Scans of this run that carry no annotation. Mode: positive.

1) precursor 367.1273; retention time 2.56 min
+++ [above 50% of base peak]: [233.070 277.095 321.122]
++ [10-50%]: [145.016 163.026 189.044 207.055 251.081]
+ [below 10%]: [100.989 181.038 190.045 208.056 225.065 231.055 234.071 252.086 259.090 278.101 323.132]

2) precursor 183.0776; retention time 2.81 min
+++ [above 50% of base peak]: [100.991 145.018 163.029]
++ [10-50%]: [98.975 117.039 119.002 124.991 126.043 139.052 142.999 161.065 181.037]
+ [below 10%]: [84.959 97.972 112.992 140.962 146.019 148.056 158.971 161.011 175.031]

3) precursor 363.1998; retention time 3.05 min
+++ [above 50% of base peak]: [361.183 363.197]

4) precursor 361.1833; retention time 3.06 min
+++ [above 50% of base peak]: [361.182]

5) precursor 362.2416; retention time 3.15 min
+++ [above 50% of base peak]: [362.241]

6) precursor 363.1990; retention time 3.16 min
+++ [above 50% of base peak]: [363.199]
++ [10-50%]: [362.241]

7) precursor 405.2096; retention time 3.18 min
+++ [above 50% of base peak]: [405.209]
+ [below 10%]: [89.061]

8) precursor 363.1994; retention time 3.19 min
+++ [above 50% of base peak]: [363.200]
++ [10-50%]: [362.241 363.242]

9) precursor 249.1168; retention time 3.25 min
+++ [above 50% of base peak]: [100.990 145.017 161.064 163.028 189.044 233.070]
++ [10-50%]: [119.002 126.044 139.051 148.057 181.040 183.077 205.091 207.053 227.105 249.115]
+ [below 10%]: [113.037 115.007 142.999 149.010 159.035 160.991 161.012 190.047 196.093 197.013 215.060 218.096 225.064 234.074]

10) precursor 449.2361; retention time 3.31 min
+++ [above 50% of base peak]: [449.237]
+ [below 10%]: [177.065 273.065]

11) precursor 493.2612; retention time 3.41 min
+++ [above 50% of base peak]: [493.262]
+ [below 10%]: [293.145]

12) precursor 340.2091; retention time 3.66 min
+++ [above 50% of base peak]: [89.060]
++ [10-50%]: [73.029 80.054 90.064 102.068 124.080 133.085 177.111]
+ [below 10%]: [87.045]

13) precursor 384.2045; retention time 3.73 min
+++ [above 50% of base peak]: [384.203]
++ [10-50%]: [89.060 381.696]
+ [below 10%]: [133.085 145.016 161.065 174.073 177.111 189.044 196.085 207.054 217.104 221.138 233.067 234.074 237.066 240.111 251.086 277.100 287.144 321.124 331.168 359.683 375.199 381.198 382.199 382.696]

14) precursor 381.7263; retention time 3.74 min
+++ [above 50% of base peak]: [89.060 233.070 277.095]
++ [10-50%]: [131.072 133.084 163.030 174.077 177.110 189.043 196.084 207.055 218.094 240.114 251.079 306.148 321.114 359.184]

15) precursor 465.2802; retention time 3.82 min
+++ [above 50% of base peak]: [428.230 428.732]
++ [10-50%]: [89.060 133.087 429.232]
+ [below 10%]: [100.113 101.060 145.083 177.112 210.148]

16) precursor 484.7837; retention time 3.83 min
+++ [above 50% of base peak]: [89.059 133.086 233.071 277.096 349.188 393.213 405.212 428.233 437.229 449.234 481.258]
++ [10-50%]: [189.043 207.051 418.224 436.203 462.241 482.260]

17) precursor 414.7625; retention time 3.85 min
+++ [above 50% of base peak]: [89.060 133.085]
++ [10-50%]: [87.045 102.067 124.081 144.075 175.097 177.112]
+ [below 10%]: [73.027 305.157 375.208]

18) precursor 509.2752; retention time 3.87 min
+++ [above 50% of base peak]: [509.275]
++ [10-50%]: [506.265]
+ [below 10%]: [89.059 133.087 145.083 177.111 233.079 261.130 305.157 349.183 350.184 361.183 393.208 405.211 437.237 449.235 450.240 481.261 484.254 484.752 485.256 493.260 506.769 507.270 507.766]

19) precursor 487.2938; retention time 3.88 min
+++ [above 50% of base peak]: [450.244 450.744]
++ [10-50%]: [133.086 451.245]
+ [below 10%]: [89.060 145.085 177.113 451.747]

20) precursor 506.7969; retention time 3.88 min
+++ [above 50% of base peak]: [89.061 133.085 281.046 299.056 393.210 405.212 437.233 450.245 481.261 493.269]
++ [10-50%]: [131.067 173.079 233.072 251.080 277.094 305.160 349.183 361.189 436.227 449.231 450.743 458.226 482.256]

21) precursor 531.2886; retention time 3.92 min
+++ [above 50% of base peak]: [531.288]
+ [below 10%]: [87.046 89.060 103.075 133.084 177.113 233.067 251.081 261.133 305.153 349.181 361.182 393.208 405.211 437.236 449.241 481.266 485.237 493.263 494.265 506.769 525.293 526.294 527.295 528.280 528.781 529.282]

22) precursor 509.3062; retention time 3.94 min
+++ [above 50% of base peak]: [472.256 472.760]
++ [10-50%]: [133.087 473.262]
+ [below 10%]: [89.060 101.063 145.086 177.110 349.176]

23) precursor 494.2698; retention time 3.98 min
+++ [above 50% of base peak]: [494.269]
+ [below 10%]: [89.060 133.086 144.078 166.090 177.112 221.138 277.098 491.261 491.760 492.261]

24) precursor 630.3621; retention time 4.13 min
+++ [above 50% of base peak]: [89.061 133.086]
++ [10-50%]: [177.112 349.184 393.209 437.236 449.230 481.265 493.261 525.292 537.287 569.310 581.313 613.344]
+ [below 10%]: [90.060 124.080 131.069 134.091 144.076 145.088 166.090 175.095 189.111 221.143 261.132 305.162 317.157 361.181 405.209 482.267 494.260 538.300 570.323 614.338 625.336 626.343]

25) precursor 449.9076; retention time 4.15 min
+++ [above 50% of base peak]: [448.235 449.909]
++ [10-50%]: [89.061 133.086 177.113 207.054 233.071 251.080 277.095 321.124 361.185 393.210 405.209 437.238 447.899]
+ [below 10%]: [317.157 419.218]

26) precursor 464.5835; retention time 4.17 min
+++ [above 50% of base peak]: [133.085 233.070 437.236 449.235 462.911]
++ [10-50%]: [89.061 177.111 189.045 277.096 349.185 361.180 393.213 405.207]

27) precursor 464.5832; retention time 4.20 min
+++ [above 50% of base peak]: [89.060 133.085]
++ [10-50%]: [73.028 90.065 102.067 145.086 177.112 261.131 349.182 361.181 393.211 405.209 437.236 438.239 449.238 462.906]
+ [below 10%]: [80.055 87.045 144.074 221.136 450.229]

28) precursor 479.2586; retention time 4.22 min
+++ [above 50% of base peak]: [479.257]
++ [10-50%]: [89.060 133.085 177.112 477.253 477.585]
+ [below 10%]: [144.076 189.044 233.071 277.095 321.119 349.181 361.179 393.211 405.205 437.237 449.237 476.314]

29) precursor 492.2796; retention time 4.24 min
+++ [above 50% of base peak]: [89.061 133.085 233.068 437.233 481.262]
++ [10-50%]: [144.076 177.113 265.079 321.121 349.179 393.211 405.205 406.214 449.237 482.262]

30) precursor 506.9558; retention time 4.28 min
+++ [above 50% of base peak]: [89.061 133.085 177.112 481.263]
++ [10-50%]: [144.076 145.087 221.136 251.080 281.047 375.203 393.208 437.233 449.235 482.264 493.261]

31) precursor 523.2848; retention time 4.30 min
+++ [above 50% of base peak]: [523.285]
++ [10-50%]: [89.060 133.086 521.278 521.612]
+ [below 10%]: [134.086 144.078 177.114 305.158 349.186 393.208 405.210 437.238 449.240 463.261 481.261 493.262]

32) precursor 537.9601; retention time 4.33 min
+++ [above 50% of base peak]: [537.960]
++ [10-50%]: [133.085 177.111 493.263 525.289 535.955 536.287]
+ [below 10%]: [89.060 124.081 144.077 217.110 361.184 393.205 437.235 449.233 481.256 482.262 526.292 535.286]

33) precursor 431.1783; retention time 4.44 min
+++ [above 50% of base peak]: [431.178]
++ [10-50%]: [124.937 287.063]
+ [below 10%]: [185.115 288.067]

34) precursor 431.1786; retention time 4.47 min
+++ [above 50% of base peak]: [431.179]
++ [10-50%]: [124.938 287.064]
+ [below 10%]: [142.947 185.114 288.069]

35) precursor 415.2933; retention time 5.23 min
+++ [above 50% of base peak]: [415.292]
++ [10-50%]: [415.202]

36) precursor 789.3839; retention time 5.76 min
+++ [above 50% of base peak]: [789.383]
+ [below 10%]: [789.482]

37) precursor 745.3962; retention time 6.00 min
+++ [above 50% of base peak]: [745.392]
+ [below 10%]: [200.954]

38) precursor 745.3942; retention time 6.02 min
+++ [above 50% of base peak]: [745.394]

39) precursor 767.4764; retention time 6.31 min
+++ [above 50% of base peak]: [767.476]
+ [below 10%]: [89.059 288.915 307.263 488.813 744.114 744.775]

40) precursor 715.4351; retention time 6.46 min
+++ [above 50% of base peak]: [715.438]
+ [below 10%]: [89.060 209.898 308.265 690.756]

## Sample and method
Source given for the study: Marine Sediment
Instrument: impact
Sample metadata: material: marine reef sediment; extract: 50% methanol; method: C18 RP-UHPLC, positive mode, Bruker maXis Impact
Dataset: SEED Sediment Samples Dec 2018
Tags: Marine Sediment, Reef, Soil
